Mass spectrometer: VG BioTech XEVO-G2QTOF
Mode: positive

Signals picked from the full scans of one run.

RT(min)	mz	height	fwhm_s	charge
0.98	84.044	5.1e2	3	-
0.98	100.040	2.0e2	3	-
1.10	82.030	5.8e1	4	-
1.52	84.045	1.8e2	4	-
2.68	117.031	2.0e2	3	-
2.69	145.027	2.8e2	6	-
2.70	177.054	6.6e2	4	1
4.19	287.055	1.8e3	4	1
4.20	449.112	8.1e1	2	-
4.57	169.086	1.6e2	4	-
4.62	171.082	2.7e2	4	-
4.62	573.271	1.8e2	3	-
4.62	123.083	1.3e2	5	-
4.65	609.279	1.3e2	5	-
4.85	123.079	6.3e1	5	-
5.33	169.087	6.6e2	3	-
5.41	169.085	1.7e3	5	-
5.54	1122.512	2.7e2	5	-
5.56	467.243	2.7e2	5	-
5.57	504.262	2.1e2	6	-
5.57	1104.506	7.1e1	6	-
5.60	1203.424	7.9e1	4	-
5.72	169.078	1.2e2	5	-
5.73	449.233	2.9e2	3	-
5.81	568.227	5.0e2	7	-
5.81	1133.464	5.7e1	3	-
5.82	488.269	1.0e2	4	-
5.82	433.247	9.9e1	7	-
5.83	1169.463	1.0e3	5	1
5.83	469.255	5.9e2	8	-
5.83	1089.510	4.0e2	7	1
5.83	1151.453	1.1e2	4	-
5.85	169.085	1.3e3	7	1
5.85	433.233	2.2e2	7	-
5.85	488.278	1.5e2	7	-
5.85	1171.539	4.1e1	5	-
5.86	487.265	3.9e2	9	-
5.86	549.217	2.2e2	6	-
5.86	470.267	1.9e2	6	-
5.86	1072.497	6.9e1	7	-
5.88	451.244	2.4e2	9	-
5.88	735.304	1.1e2	6	1
5.88	1152.483	9.9e1	2	-
5.88	415.231	7.8e1	7	-
5.92	283.169	1.7e2	11	-
6.08	169.085	4.6e2	2	-
6.55	171.078	9.7e1	7	-
6.73	423.288	1.4e3	4	-
6.73	169.086	2.9e2	4	-
6.89	470.264	5.4e3	4	-
6.89	265.158	2.8e3	4	-
6.89	434.241	2.1e3	4	-
6.89	451.245	1.4e3	6	-
6.89	266.162	1.2e3	4	-
6.89	415.225	9.4e2	3	-
6.89	170.089	8.1e2	2	-
6.89	397.216	1.7e2	4	-
6.89	282.152	1.2e2	2	-
6.89	172.086	6.6e1	8	-
6.89	212.117	3.5e1	4	-
6.91	123.080	3.1e2	3	-
6.91	171.078	2.3e2	5	-
6.91	263.139	1.4e2	5	-
6.91	157.100	7.9e1	4	-
11.21	623.287	2.3e3	6	-
11.22	624.290	3.3e3	5	-
11.22	532.242	4.2e2	2	-
12.87	102.014	6.4e1	3	-
13.11	97.968	1.5e2	6	-
13.53	113.959	6.4e1	4	-
